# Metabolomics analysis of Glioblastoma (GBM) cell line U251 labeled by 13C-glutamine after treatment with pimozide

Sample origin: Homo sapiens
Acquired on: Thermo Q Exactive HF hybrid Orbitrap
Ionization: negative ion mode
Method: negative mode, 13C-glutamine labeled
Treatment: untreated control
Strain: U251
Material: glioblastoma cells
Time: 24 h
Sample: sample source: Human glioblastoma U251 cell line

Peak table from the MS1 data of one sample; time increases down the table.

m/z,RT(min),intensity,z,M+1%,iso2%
131.035,9.52,1.6e6,1,5,-
481.977,9.58,4.2e5,-,-,-
382.550,9.61,2.2e5,2,28,-
191.083,9.66,1.8e5,-,-,-
100.968,9.73,2.3e5,-,-,-
277.059,9.75,4.1e5,1,12,32
178.945,9.76,2.0e5,-,-,-
132.953,9.76,2.8e5,-,-,-
158.993,9.76,1.7e5,-,-,-
212.927,9.77,4.4e5,-,-,-
150.011,9.78,2.9e5,-,-,-
136.863,9.78,1.9e5,-,-,-
308.953,9.79,1.6e5,-,-,-
248.986,9.82,3.2e5,-,-,-
155.874,9.82,2.5e5,-,-,-
157.872,9.84,1.8e5,-,-,-
230.976,9.84,2.5e5,-,-,-
132.868,9.85,5.2e5,-,-,-
134.865,9.86,5.0e5,-,-,-
304.962,9.88,5.1e5,-,-,-
306.958,9.88,3.1e5,-,-,-
288.908,9.88,3.6e5,-,-,-
278.114,9.95,1.9e5,-,-,-
246.990,9.95,1.7e5,-,-,-
170.014,9.95,1.7e5,-,-,-
60.016,9.98,3.5e5,-,-,-
495.100,9.99,1.6e5,2,38,-
174.956,10.06,9.8e5,1,3,-
392.068,10.08,9.2e5,1,20,37
521.982,10.08,2.7e5,-,-,-
331.104,10.09,5.1e5,-,-,-
396.060,10.10,1.8e5,-,-,-
316.086,10.10,1.6e5,-,-,-
439.219,10.10,1.4e6,-,-,-
349.115,10.10,3.0e5,-,-,-
286.090,10.10,1.0e6,1,11,-
459.195,10.10,1.0e6,1,20,3
332.096,10.10,4.0e5,-,-,-
88.040,10.10,3.9e5,-,-,-
300.106,10.10,3.7e5,-,-,-
281.099,10.10,7.6e5,-,-,-
236.060,10.11,1.6e5,-,-,-
350.107,10.11,7.2e5,1,19,-
146.082,10.11,6.6e5,1,5,-
370.136,10.11,2.3e5,-,-,-
408.078,10.11,2.3e5,-,-,-
388.143,10.11,2.3e5,1,26,58
318.082,10.11,2.1e5,-,-,-
440.221,10.11,2.0e5,-,-,-
348.112,10.11,1.4e6,-,-,-
299.022,10.13,4.1e5,-,-,-
392.068,10.15,9.2e5,1,19,-
155.002,10.16,7.6e5,-,-,-
217.003,10.16,4.5e5,-,-,-
172.010,10.17,1.9e5,-,-,-
173.006,10.23,1.7e5,-,-,-
204.087,10.25,2.9e5,-,-,-
170.014,10.25,1.7e5,-,-,-
304.962,10.28,5.1e5,1,18,61
176.949,10.28,2.9e5,-,-,-
232.924,10.28,2.4e5,-,-,-
132.953,10.28,2.3e5,-,-,-
212.927,10.29,3.9e5,-,-,-
155.874,10.29,2.4e5,-,-,-
211.041,10.30,6.5e5,-,-,-
246.990,10.31,1.6e5,-,-,-
157.872,10.31,1.8e5,-,-,-
288.908,10.36,3.6e5,-,-,-
286.911,10.40,5.4e5,-,-,-
302.966,10.40,5.2e5,-,-,-
210.931,10.41,1.3e6,-,-,-
209.934,10.45,2.3e5,-,-,-
176.039,10.52,3.4e5,-,-,-
145.051,10.53,8.3e5,1,7,-
69.009,10.53,1.8e5,-,-,-
203.022,10.56,3.0e5,-,-,-
254.997,10.56,2.0e5,-,-,-
189.007,10.57,1.1e6,-,-,-
159.979,10.57,3.1e5,-,-,-
174.992,10.59,1.1e6,-,-,-
129.005,10.59,2.1e5,-,-,-
173.995,10.60,1.1e6,-,-,-
144.999,10.61,3.2e5,-,-,-
160.976,10.62,3.6e5,-,-,-
188.011,10.63,1.2e6,-,-,-
174.828,10.65,1.7e5,-,-,-
116.929,10.66,2.4e5,-,-,-
130.957,10.67,3.5e5,-,-,-
130.984,10.67,1.5e5,-,-,-
170.833,10.67,5.0e5,-,-,-
240.981,10.67,1.7e5,-,-,-
168.836,10.68,3.4e5,-,-,-
159.015,10.73,1.6e5,-,-,-
169.995,10.77,2.0e5,-,-,-
157.051,10.80,2.5e5,1,6,-
259.131,10.81,2.1e5,1,15,-
331.078,10.82,2.0e5,-,-,-
271.069,10.83,2.0e5,1,14,-
342.087,10.84,3.2e5,1,15,-
332.059,10.84,7.4e5,-,-,-
334.056,10.84,2.8e5,1,14,-
181.051,10.90,2.5e5,1,11,-
259.130,11.06,2.7e5,1,13,-
215.092,11.17,2.3e5,-,-,-
129.056,11.22,1.4e6,1,7,-
168.836,11.33,3.5e5,-,-,-
174.828,11.33,1.7e5,-,-,-
170.833,11.33,5.1e5,1,7,78
189.077,11.45,2.8e5,-,-,-
171.066,11.78,1.6e5,1,7,-
201.077,11.86,2.9e5,-,-,-
157.087,11.86,2.5e5,-,-,-
198.041,11.88,2.1e5,-,-,-
212.927,11.88,2.4e5,-,-,-
218.103,11.94,5.4e5,1,10,-
207.033,12.06,1.7e5,-,-,-
218.103,12.12,7.3e5,1,10,-
286.911,12.14,3.5e5,-,-,-
288.908,12.14,2.2e5,-,-,-
211.041,12.15,4.0e5,-,-,-
155.874,12.15,2.6e5,-,-,-
159.066,12.16,7.3e5,1,8,-
171.066,12.17,2.0e5,1,12,-
157.872,12.17,2.0e5,-,-,-
61.017,12.17,2.3e5,-,-,-
72.993,12.19,3.4e5,-,-,-
300.023,12.22,2.6e5,-,-,-
297.026,12.23,7.2e5,-,-,-
224.989,12.23,6.0e5,-,-,-
356.993,12.23,6.0e5,-,-,-
187.043,12.23,5.9e5,-,-,-
151.004,12.23,5.5e5,-,-,-
150.011,12.24,4.0e5,-,-,-
227.985,12.24,3.8e5,-,-,-
207.049,12.25,8.5e5,-,-,-
195.013,12.25,8.3e5,-,-,-
193.017,12.25,6.1e5,-,-,-
267.016,12.25,5.7e5,-,-,-
244.995,12.25,2.7e5,1,13,-
339.053,12.25,2.2e5,-,-,-
260.965,12.25,1.6e5,1,14,-
148.011,12.25,2.2e5,-,-,-
279.016,12.26,3.5e5,1,17,-
228.980,12.27,1.5e6,-,-,-
150.007,12.27,5.3e5,-,-,-
246.990,12.27,2.0e5,-,-,-
119.035,12.27,1.9e5,-,-,-
229.980,12.27,1.7e5,-,-,-
299.022,12.27,1.4e6,-,-,-
269.011,12.27,2.3e5,1,18,5
358.990,12.27,1.8e5,-,-,-
304.962,12.29,4.2e5,-,-,-
306.957,12.32,1.9e5,-,-,-
302.966,12.33,4.9e5,1,21,-
288.908,12.34,1.8e5,-,-,-
98.972,12.37,1.3e6,-,-,-
208.934,12.37,1.3e6,-,-,-
286.911,12.37,3.1e5,-,-,-
210.931,12.37,7.7e5,-,-,-
172.010,12.39,1.5e5,-,-,-
356.993,12.43,3.8e5,1,26,-
260.965,12.43,2.1e5,1,14,-
147.030,12.44,1.9e5,-,-,-
259.118,12.50,1.5e5,1,9,-
60.016,12.54,4.6e5,-,-,-
75.009,12.55,4.6e5,-,-,-
339.053,12.55,2.2e5,1,21,-
144.991,12.55,1.7e5,-,-,-
230.976,12.55,1.6e5,1,8,-
301.017,12.55,2.0e5,-,-,-
248.986,12.55,2.2e5,-,-,-
105.960,12.57,1.6e5,-,-,-
248.972,12.58,3.3e5,-,-,-
211.040,12.59,6.6e5,-,-,-
155.874,12.59,3.7e5,-,-,-
157.872,12.59,2.8e5,-,-,-
61.017,12.61,2.5e5,-,-,-
113.003,12.73,1.7e5,-,-,-
262.962,12.76,1.6e5,-,-,-
184.985,12.87,1.8e5,-,-,-
215.092,12.89,2.9e5,-,-,-
182.988,12.89,3.8e5,1,3,-
197.808,12.89,3.0e5,-,-,-
195.811,12.89,2.5e5,-,-,-
187.861,12.89,2.1e5,-,-,-
290.903,12.95,2.3e5,-,-,-
204.944,12.96,1.7e5,-,-,-
164.836,12.97,1.5e6,1,3,11
158.847,12.97,3.2e5,-,-,-
257.819,12.99,4.4e5,-,-,-
210.877,13.00,1.6e5,-,-,-
236.916,13.01,1.7e5,-,-,-
159.066,13.02,3.1e5,-,-,-
122.969,13.05,1.6e5,-,-,-
233.048,13.12,1.7e5,-,-,-
132.953,13.19,2.2e5,-,-,-
100.967,13.20,1.7e5,-,-,-
144.978,13.26,4.1e5,-,-,-
185.082,13.27,1.5e5,-,-,-
215.092,13.39,1.8e5,-,-,-
